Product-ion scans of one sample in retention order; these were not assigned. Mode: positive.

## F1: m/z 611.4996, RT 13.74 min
strong (>30%): 609.4843 611.4975
medium (5-30%): 222.0859 263.1612 349.2909 370.2319 472.3899 573.4940 595.5185 596.5364 608.4124 608.4863 609.4321 609.6960

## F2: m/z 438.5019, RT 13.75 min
strong (>30%): 438.5012
medium (5-30%): 149.1307 436.4528
weak (<5%): 242.2863 369.9786 372.9208 372.9899 422.3540

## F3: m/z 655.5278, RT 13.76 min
strong (>30%): 653.5077 655.5264
medium (5-30%): 291.1915 348.2585 589.4528 653.9475
weak (<5%): 179.1437 221.1490 330.0760 346.2429 396.9223 596.2874 613.5377 652.4628

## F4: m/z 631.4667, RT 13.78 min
strong (>30%): 629.5071 631.4684
medium (5-30%): 131.0118 264.2672 267.1320 324.2025 325.2082 437.8098 560.5008 561.5084 563.4413 628.4989 628.7605 629.4577

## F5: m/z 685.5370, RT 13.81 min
strong (>30%): 685.5374
medium (5-30%): 263.1599 683.5205
weak (<5%): 102.1224 125.0861 149.1366 160.0594 297.0758 339.3001 367.3925 385.2895 629.1036 631.4434 682.6374

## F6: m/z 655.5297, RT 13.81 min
strong (>30%): 653.5125 655.5239
weak (<5%): 180.1138 223.1308 248.1770 293.1392 325.3900 346.2472 348.2556 350.2754 589.4618 652.3874 652.5244 653.4392

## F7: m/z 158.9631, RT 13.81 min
strong (>30%): 90.9776
medium (5-30%): 99.0552 114.0561

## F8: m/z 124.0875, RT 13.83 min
strong (>30%): 124.0870
weak (<5%): 81.0713 83.0606

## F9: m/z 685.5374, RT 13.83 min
strong (>30%): 685.5383
medium (5-30%): 683.5216
weak (<5%): 109.1016 238.0665 263.1637 277.2103 291.1541 329.2236 363.6936 392.4239 405.2942 609.4885 642.0944 682.5670

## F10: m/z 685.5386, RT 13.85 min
strong (>30%): 685.5387
medium (5-30%): 683.5200
weak (<5%): 145.0542 157.9984 263.1578 329.2458 445.3618 447.3808 631.4684 653.4850 678.8370 682.5346 682.6199 683.4612

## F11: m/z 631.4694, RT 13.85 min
strong (>30%): 631.4702
medium (5-30%): 267.1370 324.2045 560.5109 561.5098 563.4326 628.5034 629.4416 629.5099
weak (<5%): 174.0587 325.2077 586.4542 628.6010 629.5906

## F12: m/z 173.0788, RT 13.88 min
strong (>30%): 173.0784
medium (5-30%): 172.1073

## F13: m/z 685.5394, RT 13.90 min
strong (>30%): 685.5389
medium (5-30%): 683.5197
weak (<5%): 132.1032 133.9346 223.1295 225.1302 282.2811 330.2531 547.4219 594.2374 615.5172 682.4980 682.5323 682.5974

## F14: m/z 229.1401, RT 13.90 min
strong (>30%): 229.1386
medium (5-30%): 118.9686 126.9655 130.0891 133.9771 148.0864 181.9733 189.1099 190.1153
weak (<5%): 90.9782 141.9746 145.9538 168.0715

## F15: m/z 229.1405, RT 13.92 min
strong (>30%): 229.1415
medium (5-30%): 130.0843 130.9451 131.0594 149.0677 150.0594 163.9643 181.9814 186.9704 188.9086 189.1192
weak (<5%): 119.9774

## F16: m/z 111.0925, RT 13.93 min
strong (>30%): 97.0109
medium (5-30%): 79.0023 83.9975 88.0061 89.0030 98.0093 100.0126 106.0166 109.0202 111.0923
weak (<5%): 98.9994 101.0001 106.1246 107.0153

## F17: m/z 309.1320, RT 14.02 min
strong (>30%): 309.1297
medium (5-30%): 151.1154 184.8880 191.1438 248.0752 263.2398 266.1603 267.0608 307.1651 307.2679

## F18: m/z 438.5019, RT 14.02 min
strong (>30%): 438.5040
medium (5-30%): 277.0173
weak (<5%): 166.0858 171.9395 190.9034 242.9078 293.1416 322.2026 354.1821 355.0533 365.3781 367.8474 436.3432 436.4406

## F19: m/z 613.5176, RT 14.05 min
strong (>30%): 611.5028 613.5140
medium (5-30%): 610.4413 610.4867 611.3964
weak (<5%): 83.0885 143.1059 147.0234 216.9208 263.1351 282.3170 328.3208 564.4423 594.4902

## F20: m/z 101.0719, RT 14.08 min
strong (>30%): 101.0715
medium (5-30%): 100.0782
weak (<5%): 100.9439

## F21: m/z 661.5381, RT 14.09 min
strong (>30%): 659.5240 661.5361
medium (5-30%): 263.1662 590.4514 658.4877 658.5498
weak (<5%): 124.0881 291.2225 342.2475 380.3956 460.4003 631.4740 657.4918 659.7410

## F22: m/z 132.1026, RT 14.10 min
strong (>30%): 86.0983 132.1015
medium (5-30%): 87.0986 88.0053 111.0230 120.0265 121.9658
weak (<5%): 88.9618

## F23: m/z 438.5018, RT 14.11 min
strong (>30%): 438.5037
medium (5-30%): 233.0865 311.0056
weak (<5%): 158.9683 269.9837 284.3040 306.8966 351.1087 397.0123 415.9852

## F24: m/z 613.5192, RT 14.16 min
strong (>30%): 611.5039 613.5151
medium (5-30%): 610.3489 610.4865 611.3911
weak (<5%): 79.0587 119.0483 124.0891 138.1066 209.0798 296.6895 340.1724 471.3514 472.3887

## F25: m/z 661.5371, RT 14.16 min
strong (>30%): 661.5374
medium (5-30%): 263.1544 591.4620 658.5389 659.5437
weak (<5%): 101.0730 105.9796 170.0511 352.2333 366.3672 590.4543 592.4754 658.4914 659.4493

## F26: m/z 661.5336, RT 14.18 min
strong (>30%): 661.5353
medium (5-30%): 591.4674 592.4697 658.4521 658.5449 659.5209 659.5428
weak (<5%): 263.1595 372.8840 530.4917 548.4161 571.5129 590.4539 593.5807

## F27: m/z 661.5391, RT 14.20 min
strong (>30%): 661.5378
medium (5-30%): 223.1296 263.1555 591.4739 658.4813 658.5425 658.6048 659.5253
weak (<5%): 278.9273 353.2662 409.2795 461.3973 592.4816 659.6599

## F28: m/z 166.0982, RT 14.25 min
strong (>30%): 166.0981
medium (5-30%): 82.9458 83.0633 84.0450 119.9722 123.0646 124.0902 125.0698 125.0911 126.0951 149.9493 151.0070
weak (<5%): 150.0685

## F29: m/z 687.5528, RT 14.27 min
strong (>30%): 687.5521
medium (5-30%): 685.5397
weak (<5%): 95.0876 101.0733 147.1210 175.1407 201.1664 487.4122 566.4045 616.3933 619.5271 684.5020 684.5648 685.4257

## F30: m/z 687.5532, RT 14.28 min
strong (>30%): 687.5536
medium (5-30%): 685.5414
weak (<5%): 101.0697 138.1204 223.1319 279.2274 280.2362 308.9120 400.1622 544.4097 618.5267 633.4852 671.6458 684.5610

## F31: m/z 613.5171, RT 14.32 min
strong (>30%): 613.5146
medium (5-30%): 263.1597 611.4999
weak (<5%): 149.0907 223.1283 284.9196 365.2991 473.3981 513.4340 565.4481 602.5865 609.7499 610.4933 611.4070

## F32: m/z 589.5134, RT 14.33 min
strong (>30%): 587.5015 589.5131
medium (5-30%): 256.2654 448.3881 563.2955 572.5219 586.4914 587.4376
weak (<5%): 127.0770 307.2654 319.2256 319.2628 333.2691 447.3964

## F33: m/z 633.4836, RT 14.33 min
strong (>30%): 633.4811
medium (5-30%): 213.0885 241.1113 267.1325 565.4647 566.4572 617.5361 630.5179 631.4706
weak (<5%): 143.0822 226.9481 297.1805 523.8393 612.5514

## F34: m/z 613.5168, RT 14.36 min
strong (>30%): 613.5154
medium (5-30%): 611.4979
weak (<5%): 157.1071 226.9541 231.0075 263.1638 355.0784 473.3922 474.3983 513.4324 521.9423 583.5276 610.4917 611.4462

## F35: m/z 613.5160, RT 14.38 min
strong (>30%): 613.5141
medium (5-30%): 611.4974
weak (<5%): 101.0725 149.0993 223.1295 270.9787 303.2739 311.2967 449.3748 473.3961 604.9974 608.8998 610.4838 611.3907

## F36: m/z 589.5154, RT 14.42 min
strong (>30%): 587.4990 589.5137
weak (<5%): 185.1491 237.1840 263.1662 279.2405 311.2971 328.3284 333.2809 571.5136 578.4742 586.4801 587.3919 587.5978

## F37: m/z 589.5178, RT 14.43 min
strong (>30%): 587.4993 589.5142
medium (5-30%): 333.2794 586.5288 587.4343
weak (<5%): 83.0528 148.1222 263.1630 311.2917 452.9062 496.8616 503.6140 571.5087 587.3218

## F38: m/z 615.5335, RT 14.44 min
strong (>30%): 613.5162 615.5312
medium (5-30%): 263.1590
weak (<5%): 223.1283 333.2762 513.4291 612.4457 612.5095 613.3320 613.4149

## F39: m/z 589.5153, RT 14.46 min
strong (>30%): 589.5150
medium (5-30%): 333.2809 571.5112 587.5076
weak (<5%): 83.0884 93.0701 125.1011 195.1311 216.9246 282.3213 334.2734 441.3835 586.4756 587.3972

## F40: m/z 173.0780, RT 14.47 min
strong (>30%): 173.0785
medium (5-30%): 130.0678

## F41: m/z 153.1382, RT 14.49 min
strong (>30%): 153.1384
medium (5-30%): 111.0899

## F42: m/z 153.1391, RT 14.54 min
strong (>30%): 153.1384
medium (5-30%): 96.0876

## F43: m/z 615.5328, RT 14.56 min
strong (>30%): 613.5203 615.5330
medium (5-30%): 333.2727
weak (<5%): 181.1165 188.0122 188.9191 263.1609 305.2438 334.2854 473.4081 499.4095 515.4144 529.3287 612.5005

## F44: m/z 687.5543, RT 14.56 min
strong (>30%): 685.4371 687.5557
weak (<5%): 101.0738 167.9843 263.1629 264.2726 279.2338 347.4274 487.4138 563.0473 587.4520 633.4916 684.5558 685.5438

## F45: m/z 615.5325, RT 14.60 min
strong (>30%): 615.5328
medium (5-30%): 613.5146
weak (<5%): 80.9486 149.1361 263.1610 268.9461 305.2467 333.2728 366.7607 599.5768 612.4934 612.5568 613.3264 613.8715

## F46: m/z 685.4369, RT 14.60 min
strong (>30%): 685.4341
medium (5-30%): 615.5324
weak (<5%): 142.1703 148.0098 223.1271 252.8784 311.9406 356.3008 405.7065 451.1540 577.5836 617.5070 681.7257 683.5582

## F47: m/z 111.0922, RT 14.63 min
strong (>30%): 111.0921
medium (5-30%): 88.0061
weak (<5%): 93.0046

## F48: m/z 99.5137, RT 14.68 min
strong (>30%): 88.0057 97.0118
medium (5-30%): 89.0035 97.1017 98.0081
weak (<5%): 75.9475 78.9994

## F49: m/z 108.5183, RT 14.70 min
strong (>30%): 87.0053 88.0073 96.0129 97.0104 98.0144
medium (5-30%): 85.0100 86.0079 89.0002 89.9493 90.9492 92.9489 92.9955 105.0120 106.0158

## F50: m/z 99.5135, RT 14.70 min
strong (>30%): 88.0055 97.0106
medium (5-30%): 87.0083 89.0043 92.9479 98.0073
weak (<5%): 77.9977 79.0017 86.9409 88.0992 93.0001 96.0111

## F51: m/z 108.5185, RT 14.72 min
strong (>30%): 87.0057 96.0112 97.0117 98.0144
medium (5-30%): 78.0028 86.0078 88.0032 88.1026 90.9491 93.0043 100.0101 102.1260 105.0188 106.0160

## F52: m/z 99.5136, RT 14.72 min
strong (>30%): 88.0058 97.0112
medium (5-30%): 78.0009 87.0059 89.0024 96.0095 98.0083
weak (<5%): 74.9392 78.9091 79.0024 82.9980 86.0467 92.9550 94.9339

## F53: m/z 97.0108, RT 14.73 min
strong (>30%): 87.0062
medium (5-30%): 86.0070 86.0275 95.0145

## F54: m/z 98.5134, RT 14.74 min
strong (>30%): 87.0061 96.0109 97.0107
medium (5-30%): 86.0094 88.0062
weak (<5%): 78.0016 79.0015 79.0196 90.9478 93.0035 95.0119

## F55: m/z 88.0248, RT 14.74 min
strong (>30%): 78.0002 86.0087
medium (5-30%): 79.0021 81.9393

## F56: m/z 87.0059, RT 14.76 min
strong (>30%): 75.0132 77.0017 77.9985 84.0160 87.0066
medium (5-30%): 82.1108

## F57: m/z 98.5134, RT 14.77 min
strong (>30%): 87.0058 96.0106
medium (5-30%): 78.0012 86.0078 90.9495 95.0140 97.0114
weak (<5%): 77.0064 82.9987 86.0677 87.0669 88.0010 88.9530 90.0090

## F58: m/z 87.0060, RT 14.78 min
strong (>30%): 87.0056
medium (5-30%): 84.0177

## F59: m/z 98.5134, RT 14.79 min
strong (>30%): 87.0060 96.0107
medium (5-30%): 78.0011 86.0091 90.9491 95.0129 97.0123
weak (<5%): 87.1028 88.0092 89.0074 90.0096

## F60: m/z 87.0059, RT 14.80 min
strong (>30%): 80.0135 84.0127 87.0057
medium (5-30%): 78.0013

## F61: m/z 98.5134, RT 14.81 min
strong (>30%): 87.0056 96.0111
medium (5-30%): 77.9997 86.0088 95.0143 97.0104
weak (<5%): 74.9396 77.0002 83.0011 86.9006 88.0065 90.9479 92.9708

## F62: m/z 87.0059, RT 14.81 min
strong (>30%): 87.0064
medium (5-30%): 82.9826 84.0169 85.1136

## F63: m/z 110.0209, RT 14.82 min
strong (>30%): 87.0060 96.0111 99.0145
medium (5-30%): 78.0012 86.0084 95.0134 98.0158 105.0156
weak (<5%): 90.0095 90.9485 97.0112 99.9491 108.0204 110.0213

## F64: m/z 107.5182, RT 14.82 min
strong (>30%): 86.0091 87.0048 95.0137
medium (5-30%): 77.0048 78.0000 86.0308 88.9548 93.0232 96.0091 97.9403 97.9567 98.0172 99.9495 104.0186

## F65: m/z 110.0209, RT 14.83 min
strong (>30%): 87.0060 96.0110 99.0142
medium (5-30%): 78.0012 86.0078 98.0157 105.0162
weak (<5%): 88.0072 90.9490 95.0135 97.0117 99.9497 108.0196 110.0204

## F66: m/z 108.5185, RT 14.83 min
strong (>30%): 87.0062 96.0107
medium (5-30%): 78.0013 86.0080 105.0162
weak (<5%): 77.0041 95.0119 98.0161 99.0133 99.9496

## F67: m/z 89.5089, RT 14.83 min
strong (>30%): 87.0059
medium (5-30%): 78.0007 86.0083
weak (<5%): 77.0040 82.9981 88.0043

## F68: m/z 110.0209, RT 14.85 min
strong (>30%): 87.0061 96.0108 99.0141
medium (5-30%): 78.0009 86.0074 97.0110 98.0149 105.0161
weak (<5%): 88.0069 90.9499 95.0130 99.9482 106.0162 108.0198

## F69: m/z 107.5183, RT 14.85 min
strong (>30%): 86.0080 95.0132
medium (5-30%): 75.0145 77.0024 84.0177 87.0055 88.9594 89.9493 90.9487 93.0220 96.0092 97.9505 98.0163
weak (<5%): 86.9748

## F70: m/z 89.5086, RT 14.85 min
strong (>30%): 87.0058
medium (5-30%): 78.0012 86.0088
weak (<5%): 77.0036 88.0063

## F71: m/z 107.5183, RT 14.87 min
strong (>30%): 86.0079 93.0224 96.0113
medium (5-30%): 77.0016 78.9957 84.0158 87.0077 95.0137 97.9532 98.0137 98.9954 99.9499 104.0276 105.0285

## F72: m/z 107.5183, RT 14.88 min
strong (>30%): 77.0035 84.0159 86.0083 93.0206 95.0125 104.0189
medium (5-30%): 75.0124 78.0021 87.0068 88.9129 96.0123 96.9547 99.0138 102.0274

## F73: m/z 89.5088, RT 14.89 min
strong (>30%): 87.0058
medium (5-30%): 78.0010 86.0089
weak (<5%): 88.0070

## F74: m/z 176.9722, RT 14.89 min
strong (>30%): 131.0016 149.0126 167.0237
medium (5-30%): 84.9597 119.0493 132.0280 147.9825 151.9766 152.9776 156.9727 158.9643 159.9686 170.9739 171.8710

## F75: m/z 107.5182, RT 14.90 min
strong (>30%): 86.0083 87.0057 93.0223 95.0126
medium (5-30%): 75.0143 77.0026 84.0175 87.0585 97.0128 97.9512 98.9565 104.0192 105.0170
weak (<5%): 98.9409

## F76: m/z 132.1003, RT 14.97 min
strong (>30%): 86.0981 90.9497 113.9646
medium (5-30%): 87.0080 88.0069 89.0060 90.9036 93.0230 97.0121 100.9449 107.9507 108.9600 115.9637 116.9721

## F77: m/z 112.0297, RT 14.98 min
strong (>30%): 87.0062 96.0107
medium (5-30%): 78.0009 88.0064 90.9493 97.0114 99.0152 99.9490 100.9453
weak (<5%): 98.0099 105.0150 106.0167 108.9596 112.0321

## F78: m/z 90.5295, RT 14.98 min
strong (>30%): 87.0059
medium (5-30%): 77.9994 79.0206 86.0091 88.0264
weak (<5%): 77.9447 81.9426 85.9478 88.0056 88.9544

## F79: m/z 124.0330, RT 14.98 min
strong (>30%): 90.9485 99.9488 113.9656 117.9597
medium (5-30%): 78.0351 80.0499 84.9448 84.9617 88.0248 108.9566 113.0335 115.9645 115.9928 121.9670

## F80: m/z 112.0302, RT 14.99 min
strong (>30%): 87.0061 96.0111
medium (5-30%): 78.0016 88.0072 90.9492 97.0110 99.0146 99.9500 106.0174
weak (<5%): 89.0043 98.0083 100.9450 105.0159 112.0297

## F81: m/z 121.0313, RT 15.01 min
strong (>30%): 90.9504 99.9493 113.9626
medium (5-30%): 78.0345 81.9632 85.0080 94.0666 96.9441 96.9995 100.9484 106.9608 108.9601 114.9638 118.9393

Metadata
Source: Mus musculus
MS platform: maXis
Study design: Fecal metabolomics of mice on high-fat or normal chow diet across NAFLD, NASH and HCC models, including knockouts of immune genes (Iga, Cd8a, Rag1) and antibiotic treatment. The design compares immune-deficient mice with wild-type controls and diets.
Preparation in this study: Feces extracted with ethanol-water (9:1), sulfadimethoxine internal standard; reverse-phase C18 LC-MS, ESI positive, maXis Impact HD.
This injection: extract: ethanol-water (9:1); material: feces; strain: FVB; health: NASH driven HCC, TGFbrko; method: reverse phase C18, ESI positive, maXis Impact HD; antibiotics: none; treatment: high-fat diet; time: 5 months
Title: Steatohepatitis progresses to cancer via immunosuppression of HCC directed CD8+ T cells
